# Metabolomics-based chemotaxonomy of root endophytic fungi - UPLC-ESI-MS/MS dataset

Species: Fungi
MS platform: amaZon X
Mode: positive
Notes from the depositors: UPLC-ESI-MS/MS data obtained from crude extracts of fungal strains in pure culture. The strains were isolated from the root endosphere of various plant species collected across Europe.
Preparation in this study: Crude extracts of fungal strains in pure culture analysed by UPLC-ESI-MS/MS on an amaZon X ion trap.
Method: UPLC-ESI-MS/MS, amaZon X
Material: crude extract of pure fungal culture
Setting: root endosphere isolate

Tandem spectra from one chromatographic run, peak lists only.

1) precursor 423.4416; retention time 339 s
peaks = [(170.043, 33), (170.937, 4), (181.064, 25), (209.072, 7), (236.053, 7), (251.056, 4), (254.106, 9), (263.139, 5), (277.013, 9), (278.150, 4), (281.104, 49), (282.078, 6), (295.017, 32), (296.084, 4), (305.088, 4), (306.057, 4), (313.066, 16), (323.054, 9), (325.071, 4), (338.150, 8), (379.094, 4), (380.110, 7), (387.100, 14), (388.085, 7), (404.098, 14), (405.133, 100), (406.111, 41), (407.084, 13)]

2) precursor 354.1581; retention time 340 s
peaks = [(150.912, 87), (164.960, 23), (178.957, 15), (192.923, 14), (193.869, 100), (194.909, 15), (207.948, 23), (215.990, 15), (217.897, 20), (218.953, 19), (230.902, 25), (241.956, 39), (252.046, 23), (285.071, 63), (288.056, 16), (289.928, 15), (295.075, 18), (298.097, 18), (303.082, 18), (308.015, 24), (309.999, 49), (316.133, 23), (317.032, 34), (318.066, 21), (334.169, 18), (335.069, 48), (335.894, 23), (337.020, 24)]

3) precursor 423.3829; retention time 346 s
peaks = [(169.996, 40), (171.031, 8), (181.035, 37), (230.973, 5), (236.065, 19), (251.068, 11), (254.076, 23), (263.165, 9), (277.026, 21), (281.110, 67), (282.100, 13), (295.038, 27), (304.993, 6), (307.091, 7), (313.030, 13), (323.089, 11), (339.042, 5), (343.096, 9), (361.108, 6), (369.058, 5), (379.103, 42), (380.218, 12), (387.108, 19), (388.168, 11), (389.140, 6), (405.149, 100), (406.139, 79), (407.159, 17)]

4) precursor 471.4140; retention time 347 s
peaks = [(140.078, 3), (188.057, 23), (189.001, 2), (219.932, 2), (236.083, 2), (265.000, 2), (266.006, 2), (267.062, 2), (267.961, 2), (283.026, 4), (296.102, 2), (301.042, 11), (370.079, 2), (391.103, 2), (396.200, 4), (409.138, 4), (421.176, 7), (422.110, 7), (423.092, 2), (427.156, 17), (428.069, 2), (437.146, 8), (439.141, 100), (440.132, 19), (441.138, 7), (453.212, 5), (454.115, 2), (455.131, 7)]

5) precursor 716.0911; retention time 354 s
peaks = [(267.022, 13), (275.288, 10), (301.341, 10), (327.955, 19), (352.937, 13), (354.098, 100), (355.185, 10), (356.904, 10), (359.951, 14), (365.809, 11), (367.972, 33), (380.891, 15), (383.145, 36), (383.955, 12), (386.065, 11), (393.888, 20), (446.298, 11), (459.901, 18), (480.082, 10), (482.059, 75), (482.976, 33), (484.928, 12), (492.479, 17), (510.141, 13), (556.047, 13), (556.941, 43), (562.898, 14), (684.136, 24)]

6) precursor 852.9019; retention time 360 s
peaks = [(367.268, 1), (380.174, 2), (381.312, 2), (398.298, 20), (399.220, 4), (399.403, 3), (560.267, 2), (561.387, 1), (705.416, 1), (706.384, 100), (706.812, 1), (707.375, 58), (708.384, 12), (821.022, 1)]

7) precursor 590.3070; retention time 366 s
peaks = [(445.005, 4), (445.993, 5), (462.974, 4), (464.155, 2), (466.116, 6), (467.987, 2), (484.161, 2), (488.014, 3), (496.976, 3), (502.959, 2), (510.022, 49), (511.031, 15), (512.050, 3), (524.055, 2), (528.015, 34), (528.929, 14), (529.106, 2), (530.043, 3), (546.978, 5), (547.940, 2), (553.986, 44), (554.995, 17), (556.020, 7), (571.017, 3), (571.983, 100), (572.976, 32), (573.616, 2), (573.994, 11)]

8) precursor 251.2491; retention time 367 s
peaks = [(152.061, 1), (165.022, 3), (176.984, 3), (190.939, 2), (207.057, 18), (221.005, 68), (231.053, 2), (233.058, 100), (234.125, 1)]

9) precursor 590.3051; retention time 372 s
peaks = [(448.126, 4), (452.050, 2), (462.995, 2), (466.050, 5), (468.051, 3), (470.056, 3), (480.010, 3), (484.044, 2), (488.059, 5), (510.060, 43), (511.006, 14), (512.040, 5), (525.069, 2), (526.031, 2), (528.006, 43), (529.041, 18), (529.580, 2), (530.022, 4), (541.927, 3), (545.996, 2), (546.990, 2), (553.984, 41), (554.956, 19), (555.971, 6), (571.061, 2), (571.980, 100), (572.972, 34), (573.973, 7)]

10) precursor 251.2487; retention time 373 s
peaks = [(191.050, 3), (193.011, 1), (205.087, 1), (207.053, 21), (221.021, 71), (233.045, 100), (234.084, 4)]

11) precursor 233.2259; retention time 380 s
peaks = [(121.094, 10), (128.986, 17), (130.094, 8), (131.040, 3), (133.147, 6), (142.022, 3), (143.999, 11), (147.009, 16), (158.991, 34), (160.999, 11), (172.023, 16), (175.053, 6), (176.992, 52), (186.991, 4), (189.048, 11), (190.000, 10), (191.000, 6), (191.180, 12), (199.952, 81), (200.156, 24), (201.000, 48), (202.022, 4), (203.078, 18), (203.199, 5), (204.990, 100), (215.022, 8), (216.116, 7), (218.035, 52)]

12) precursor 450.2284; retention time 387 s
peaks = [(132.927, 3), (174.159, 3), (235.883, 3), (274.097, 9), (278.060, 6), (284.095, 3), (302.056, 7), (304.010, 4), (304.205, 3), (311.044, 3), (321.901, 3), (325.150, 4), (333.092, 3), (348.080, 13), (350.042, 6), (370.073, 3), (378.100, 3), (396.115, 15), (396.916, 4), (414.152, 69), (415.114, 25), (416.130, 7), (417.122, 6), (431.031, 4), (432.117, 100), (433.085, 38), (433.221, 8), (434.154, 21)]

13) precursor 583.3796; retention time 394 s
peaks = [(166.016, 73), (184.013, 18), (248.083, 22), (250.137, 27), (266.090, 48), (266.996, 14), (282.176, 14), (284.078, 93), (286.007, 16), (290.071, 52), (302.137, 28), (312.007, 16), (316.030, 100), (317.048, 22), (331.061, 15), (412.016, 20), (431.056, 15), (447.030, 62), (449.059, 95), (450.048, 19), (465.018, 14), (466.973, 17), (498.181, 13), (499.045, 14), (507.257, 23), (519.205, 13), (564.048, 15), (565.141, 35)]

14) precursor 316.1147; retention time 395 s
peaks = [(161.990, 88), (167.053, 8), (191.974, 100), (192.982, 6), (196.012, 14), (198.106, 24), (203.033, 38), (206.959, 11), (212.155, 9), (213.037, 8), (213.923, 11), (214.817, 8), (216.916, 11), (227.007, 20), (239.959, 7), (249.053, 9), (252.103, 9), (252.974, 6), (279.076, 8), (285.006, 10), (288.023, 14), (296.054, 95), (297.093, 31), (298.101, 53), (299.119, 12), (299.340, 11), (305.053, 13), (306.241, 11)]

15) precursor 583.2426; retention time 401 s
peaks = [(246.191, 14), (264.133, 20), (265.152, 17), (266.028, 17), (316.051, 15), (427.123, 12), (428.087, 25), (445.049, 14), (449.191, 22), (464.124, 9), (497.129, 10), (510.235, 10), (516.164, 21), (517.165, 18), (528.223, 11), (534.192, 86), (535.177, 100), (536.625, 9), (545.149, 19), (546.103, 20), (547.087, 35), (548.181, 9), (551.167, 10), (563.166, 52), (564.156, 65), (564.844, 20), (565.133, 73), (566.136, 34)]

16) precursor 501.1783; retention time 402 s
peaks = [(287.064, 6), (318.149, 4), (319.033, 7), (372.023, 5), (386.025, 13), (402.068, 17), (409.207, 8), (429.163, 4), (440.062, 7), (441.216, 5), (443.201, 4), (451.197, 7), (452.184, 7), (454.076, 5), (463.214, 13), (464.226, 7), (465.250, 4), (466.223, 8), (467.072, 9), (468.179, 12), (469.134, 6), (470.164, 7), (473.186, 9), (481.245, 100), (482.214, 53), (483.115, 25), (484.081, 45), (485.098, 5)]

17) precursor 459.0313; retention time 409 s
peaks = [(215.120, 10), (253.053, 14), (265.130, 12), (267.169, 11), (283.157, 23), (293.157, 12), (299.165, 11), (311.143, 11), (323.048, 10), (324.106, 11), (325.149, 9), (351.110, 11), (367.199, 20), (368.228, 10), (375.109, 18), (385.196, 10), (401.230, 14), (403.193, 27), (404.144, 13), (405.201, 11), (421.233, 39), (422.184, 17), (423.219, 48), (424.115, 16), (439.207, 73), (440.213, 47), (441.202, 100), (442.242, 34)]

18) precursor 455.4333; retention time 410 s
peaks = [(229.066, 38), (253.084, 16), (263.092, 11), (279.124, 38), (280.164, 9), (281.134, 25), (293.096, 10), (299.137, 9), (309.126, 11), (319.137, 14), (321.145, 13), (327.122, 13), (333.133, 11), (337.205, 25), (339.114, 30), (363.228, 12), (379.207, 19), (401.195, 22), (403.209, 16), (407.143, 29), (419.175, 91), (420.231, 20), (421.215, 14), (436.039, 25), (436.242, 10), (437.186, 100), (438.198, 33), (439.245, 23)]

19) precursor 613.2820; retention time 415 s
peaks = [(180.025, 7), (210.037, 3), (250.017, 9), (260.147, 2), (268.046, 11), (269.042, 4), (279.198, 3), (280.049, 27), (298.184, 7), (310.134, 10), (328.144, 100), (329.099, 20), (350.008, 5), (379.022, 4), (458.870, 3), (469.216, 2), (477.033, 3), (477.304, 2), (494.380, 2), (495.087, 11), (559.128, 4), (576.861, 3), (577.126, 7), (578.140, 14), (594.117, 4), (595.137, 25), (595.555, 5), (596.278, 9)]

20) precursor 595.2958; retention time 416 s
peaks = [(222.053, 9), (268.037, 23), (280.121, 20), (292.071, 15), (297.810, 7), (310.180, 35), (328.055, 100), (329.074, 15), (392.053, 9), (403.093, 8), (437.679, 14), (458.997, 34), (460.088, 8), (477.147, 25), (478.183, 19), (511.113, 18), (512.164, 8), (513.221, 15), (532.191, 8), (541.059, 8), (542.135, 8), (547.045, 12), (558.999, 9), (559.193, 10), (576.177, 13), (577.107, 52), (577.292, 8), (578.064, 9)]

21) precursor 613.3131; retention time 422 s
peaks = [(202.990, 11), (268.078, 32), (280.104, 25), (310.126, 16), (314.139, 15), (328.145, 100), (329.097, 46), (346.118, 51), (347.073, 17), (361.000, 11), (364.036, 27), (364.309, 12), (365.197, 17), (428.132, 11), (438.090, 23), (459.174, 53), (476.205, 14), (477.103, 17), (493.126, 13), (494.115, 22), (495.148, 40), (511.201, 19), (512.162, 33), (516.242, 19), (563.176, 12), (577.169, 26), (594.121, 39), (595.136, 67)]

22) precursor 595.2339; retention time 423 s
peaks = [(180.039, 5), (250.076, 18), (280.139, 19), (281.143, 5), (292.114, 5), (298.133, 6), (310.117, 55), (311.100, 8), (328.153, 44), (329.148, 5), (403.153, 8), (412.112, 6), (430.109, 4), (459.181, 7), (475.076, 8), (476.097, 5), (477.112, 17), (495.071, 6), (511.132, 5), (546.129, 17), (547.151, 8), (557.185, 7), (559.140, 13), (560.259, 5), (575.215, 55), (576.156, 27), (577.177, 100), (578.149, 25)]

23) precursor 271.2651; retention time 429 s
peaks = [(109.084, 21), (110.995, 19), (114.147, 5), (130.079, 4), (142.959, 17), (150.990, 9), (151.959, 5), (172.986, 4), (179.991, 9), (196.240, 4), (197.115, 6), (206.959, 19), (208.021, 5), (209.022, 4), (218.115, 24), (223.116, 15), (226.959, 9), (228.049, 3), (233.064, 46), (235.021, 10), (236.019, 14), (238.015, 20), (242.157, 39), (250.993, 90), (252.112, 100), (253.051, 6), (254.303, 15), (257.115, 12)]

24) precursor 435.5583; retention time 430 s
peaks = [(179.170, 15), (237.159, 7), (260.987, 7), (276.960, 9), (279.121, 11), (295.099, 17), (307.130, 7), (315.141, 9), (318.070, 9), (323.065, 22), (327.196, 11), (347.069, 7), (349.061, 9), (361.194, 10), (363.306, 8), (364.162, 11), (377.099, 9), (386.230, 8), (389.206, 21), (399.149, 17), (400.108, 8), (402.113, 13), (407.214, 46), (408.224, 12), (416.180, 60), (417.140, 100), (418.228, 17), (419.186, 16)]

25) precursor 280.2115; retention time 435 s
peaks = [(109.002, 1), (120.064, 6), (123.029, 2), (135.053, 1), (135.978, 2), (147.998, 3), (150.060, 1), (153.020, 10), (154.008, 2), (165.083, 2), (166.013, 1), (167.943, 2), (179.988, 100), (181.024, 10), (182.062, 8), (183.068, 2), (207.047, 1), (214.991, 1), (219.116, 1), (230.043, 3), (231.116, 1), (247.964, 2), (248.298, 2), (249.100, 3), (251.990, 3), (262.014, 2)]

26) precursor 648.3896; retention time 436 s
peaks = [(310.902, 5), (311.895, 8), (319.810, 3), (320.988, 3), (321.921, 6), (330.918, 5), (332.000, 3), (333.880, 10), (334.928, 21), (335.862, 4), (349.915, 5), (360.941, 3), (361.915, 13), (362.914, 12), (364.915, 19), (365.889, 3), (367.919, 3), (391.303, 3), (391.905, 100), (392.912, 34), (440.978, 5), (443.956, 3), (452.285, 6), (458.924, 3), (488.674, 3), (488.972, 4), (519.982, 5), (521.089, 6)]

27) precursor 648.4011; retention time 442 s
peaks = [(260.870, 2), (283.976, 3), (307.985, 2), (310.978, 3), (311.862, 3), (320.978, 3), (321.960, 5), (331.915, 4), (333.910, 10), (334.932, 23), (335.927, 5), (358.928, 3), (360.929, 2), (361.943, 9), (362.841, 4), (364.927, 13), (365.961, 4), (390.011, 4), (390.946, 2), (391.914, 100), (392.897, 25), (393.939, 3), (441.056, 2), (471.027, 2), (489.069, 4), (519.982, 3), (520.952, 6), (617.114, 3)]

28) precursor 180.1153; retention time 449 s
peaks = [(120.016, 64), (123.041, 35), (125.083, 7), (138.053, 20), (147.976, 56), (149.016, 3), (150.031, 8), (153.035, 100)]

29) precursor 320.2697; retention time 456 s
peaks = [(150.028, 2), (160.987, 2), (161.951, 23), (189.950, 7), (190.095, 2), (204.116, 1), (269.966, 2), (272.134, 8), (288.955, 1), (289.141, 3), (290.050, 100), (291.024, 14)]

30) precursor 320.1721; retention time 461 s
peaks = [(133.988, 2), (135.022, 1), (150.064, 1), (159.982, 9), (160.902, 4), (161.981, 18), (175.928, 1), (189.974, 9), (190.943, 1), (204.019, 1), (243.937, 2), (261.095, 2), (263.136, 2), (269.012, 2), (270.183, 3), (272.085, 10), (287.059, 15), (287.710, 1), (288.096, 8), (288.852, 1), (290.052, 100), (291.080, 14), (300.025, 5)]
